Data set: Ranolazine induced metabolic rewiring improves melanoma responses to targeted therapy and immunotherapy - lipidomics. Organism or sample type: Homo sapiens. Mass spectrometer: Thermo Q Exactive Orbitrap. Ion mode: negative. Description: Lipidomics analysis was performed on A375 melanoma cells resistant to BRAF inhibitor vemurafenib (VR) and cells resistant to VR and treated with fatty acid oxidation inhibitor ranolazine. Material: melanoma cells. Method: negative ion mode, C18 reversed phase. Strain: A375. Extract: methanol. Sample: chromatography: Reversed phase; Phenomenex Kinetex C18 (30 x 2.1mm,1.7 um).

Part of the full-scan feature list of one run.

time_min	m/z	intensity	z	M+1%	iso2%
0.19	134.893	1.0e7	-	-	-
0.19	136.891	4.0e6	-	-	-
0.19	606.075	3.8e6	-	-	-
0.19	338.989	3.0e6	-	-	-
0.19	320.062	1.1e6	-	-	-
0.19	302.052	1.0e6	-	-	-
0.19	191.019	9.9e5	-	-	-
0.19	426.022	6.9e5	-	-	-
0.21	306.077	2.4e7	1	11	-
0.21	146.045	8.0e6	-	-	-
0.21	218.103	6.4e6	-	-	-
0.21	328.059	4.3e6	-	-	-
0.21	216.928	1.2e6	-	-	-
0.21	198.917	6.0e5	-	-	-
0.21	360.971	4.2e5	-	-	-
0.21	242.080	4.2e5	-	-	-
0.23	234.869	6.3e6	-	-	-
0.23	154.927	5.9e6	-	-	-
0.23	150.886	4.2e6	-	-	-
0.23	410.742	4.1e6	-	-	-
0.23	215.032	4.1e6	-	-	-
0.23	408.745	2.8e6	-	-	-
0.23	156.924	2.0e6	-	-	-
0.23	296.822	1.7e6	-	-	-
0.23	154.880	1.4e6	-	-	-
0.23	490.766	1.2e6	-	-	-
0.23	350.804	1.1e6	-	-	-
0.23	432.807	1.0e6	-	-	-
0.23	492.763	1.0e6	-	-	-
0.23	168.027	9.9e5	-	-	-
0.23	548.725	9.0e5	-	-	-
0.23	377.086	8.3e5	-	-	-
0.23	238.863	7.9e5	-	-	-
0.23	136.916	7.8e5	-	-	-
0.23	550.638	6.7e5	-	-	-
0.23	348.807	6.7e5	-	-	-
0.23	548.641	5.8e5	-	-	-
0.23	296.840	5.8e5	-	-	-
0.23	278.859	5.7e5	-	-	-
0.23	494.724	5.2e5	-	-	-
